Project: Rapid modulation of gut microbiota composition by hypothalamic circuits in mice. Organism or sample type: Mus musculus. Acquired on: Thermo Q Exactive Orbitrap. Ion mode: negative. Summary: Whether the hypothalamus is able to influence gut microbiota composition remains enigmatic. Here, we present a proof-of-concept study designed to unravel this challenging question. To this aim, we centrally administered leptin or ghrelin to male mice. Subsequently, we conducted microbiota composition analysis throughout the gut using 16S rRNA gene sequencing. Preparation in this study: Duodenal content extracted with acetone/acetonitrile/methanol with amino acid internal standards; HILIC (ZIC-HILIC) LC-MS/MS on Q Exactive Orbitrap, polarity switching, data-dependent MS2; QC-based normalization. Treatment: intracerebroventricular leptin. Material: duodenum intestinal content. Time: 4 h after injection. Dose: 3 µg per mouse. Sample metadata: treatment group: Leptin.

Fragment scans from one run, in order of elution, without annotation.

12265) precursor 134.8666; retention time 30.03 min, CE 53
```
134.867 | 999
92.026 | 551
91.992 | 259
65.014 | 150
52.918 | 72
```

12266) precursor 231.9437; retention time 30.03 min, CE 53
```
61.988 | 999
99.927 | 191
91.993 | 134
71.420 | 67
125.503 | 66
111.299 | 64
50.854 | 61
66.568 | 54
```

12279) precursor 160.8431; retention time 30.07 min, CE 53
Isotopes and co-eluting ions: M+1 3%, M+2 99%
```
160.844 | 999
51.810 | 60
72.242 | 58
91.236 | 57
```

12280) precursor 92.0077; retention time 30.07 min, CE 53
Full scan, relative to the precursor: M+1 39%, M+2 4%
```
78.762 | 999
```

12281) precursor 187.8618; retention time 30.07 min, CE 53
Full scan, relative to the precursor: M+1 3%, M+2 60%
```
61.988 | 999
141.869 | 585
159.880 | 401
169.990 | 67
187.863 | 60
55.014 | 48
117.043 | 46
137.935 | 46
50.993 | 43
```

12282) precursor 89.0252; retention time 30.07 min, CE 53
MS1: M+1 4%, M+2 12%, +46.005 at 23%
```
89.025 | 999
64.595 | 67
64.339 | 66
71.935 | 54
62.293 | 52
68.194 | 50
```

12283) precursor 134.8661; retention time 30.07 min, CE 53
```
134.867 | 999
92.026 | 685
91.990 | 258
66.010 | 175
65.015 | 171
126.967 | 120
116.967 | 119
74.068 | 113
```

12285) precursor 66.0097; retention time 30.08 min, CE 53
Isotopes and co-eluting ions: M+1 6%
```
66.010 | 999
63.331 | 15
55.026 | 14
54.956 | 14
64.111 | 14
59.057 | 13
```

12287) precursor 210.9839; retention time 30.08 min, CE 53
```
91.992 | 999
68.996 | 803
182.710 | 609
141.451 | 608
129.823 | 564
98.456 | 528
51.635 | 502
55.458 | 461
```

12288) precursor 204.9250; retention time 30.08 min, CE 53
```
61.988 | 999
91.993 | 124
117.295 | 97
187.346 | 93
138.008 | 89
102.418 | 89
123.585 | 87
99.841 | 84
77.687 | 80
81.717 | 80
69.760 | 76
64.403 | 74
52.507 | 64
```

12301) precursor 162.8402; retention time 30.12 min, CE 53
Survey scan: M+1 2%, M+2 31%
```
61.988 | 999
162.840 | 414
147.844 | 35
91.990 | 34
134.885 | 34
58.032 | 27
```

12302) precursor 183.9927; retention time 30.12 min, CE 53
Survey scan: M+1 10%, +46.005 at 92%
```
68.996 | 999
69.999 | 429
113.990 | 180
112.987 | 105
158.127 | 31
95.969 | 26
59.965 | 21
```

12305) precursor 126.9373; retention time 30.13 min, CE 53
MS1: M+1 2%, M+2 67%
```
82.947 | 999
119.458 | 69
71.641 | 56
65.816 | 53
```

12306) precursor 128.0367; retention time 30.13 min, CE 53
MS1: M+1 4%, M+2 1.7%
```
128.037 | 999
91.991 | 204
65.819 | 203
77.735 | 175
```

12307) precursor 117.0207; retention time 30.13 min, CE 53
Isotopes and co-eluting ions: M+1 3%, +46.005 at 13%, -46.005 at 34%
```
73.030 | 999
99.927 | 575
117.021 | 235
91.992 | 232
51.917 | 101
```

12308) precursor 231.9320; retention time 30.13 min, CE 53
```
61.988 | 999
99.927 | 201
91.990 | 114
67.982 | 70
```

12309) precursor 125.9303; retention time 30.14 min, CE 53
```
125.931 | 999
91.992 | 783
65.998 | 463
73.547 | 361
79.638 | 353
54.199 | 328
```

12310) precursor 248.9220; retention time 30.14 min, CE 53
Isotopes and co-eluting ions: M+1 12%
```
99.927 | 999
91.991 | 649
61.988 | 456
182.132 | 269
82.106 | 260
54.070 | 254
80.009 | 248
```

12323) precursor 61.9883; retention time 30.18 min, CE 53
```
61.988 | 999
```

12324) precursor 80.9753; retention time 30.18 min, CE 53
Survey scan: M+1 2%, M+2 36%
```
72.923 | 999
50.750 | 686
```

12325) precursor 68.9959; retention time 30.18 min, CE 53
```
57.815 | 999
58.169 | 945
61.170 | 831
53.676 | 775
```

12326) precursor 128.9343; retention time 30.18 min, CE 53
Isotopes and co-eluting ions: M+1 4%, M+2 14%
```
84.944 | 999
71.940 | 109
76.350 | 107
107.708 | 93
52.744 | 90
52.773 | 84
```

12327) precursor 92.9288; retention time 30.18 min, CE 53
```
92.929 | 999
65.015 | 891
64.007 | 269
65.999 | 256
```

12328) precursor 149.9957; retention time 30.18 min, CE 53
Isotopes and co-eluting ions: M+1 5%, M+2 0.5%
```
92.928 | 999
79.301 | 822
110.927 | 822
52.436 | 755
57.719 | 739
74.672 | 739
56.506 | 673
52.637 | 607
```

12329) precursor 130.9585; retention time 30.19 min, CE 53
```
125.148 | 999
80.692 | 992
61.255 | 931
83.597 | 926
71.987 | 915
72.319 | 820
62.178 | 816
56.473 | 781
69.105 | 778
64.593 | 762
84.756 | 743
```

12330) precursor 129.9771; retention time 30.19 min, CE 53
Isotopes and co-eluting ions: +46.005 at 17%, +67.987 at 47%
```
61.988 | 999
127.614 | 105
86.737 | 101
56.698 | 96
71.435 | 95
56.241 | 90
79.120 | 89
54.674 | 84
55.585 | 74
```

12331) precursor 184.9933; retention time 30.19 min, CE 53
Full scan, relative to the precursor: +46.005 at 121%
```
68.996 | 999
114.991 | 327
88.640 | 161
55.631 | 110
57.379 | 109
```

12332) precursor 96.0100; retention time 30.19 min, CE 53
```
68.014 | 999
50.003 | 452
96.010 | 264
79.280 | 139
55.420 | 105
58.321 | 102
```

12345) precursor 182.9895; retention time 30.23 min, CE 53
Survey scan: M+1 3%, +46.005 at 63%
```
68.996 | 999
112.987 | 268
```

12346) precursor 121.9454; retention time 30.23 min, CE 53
```
61.988 | 999
94.031 | 31
88.021 | 23
60.080 | 20
```
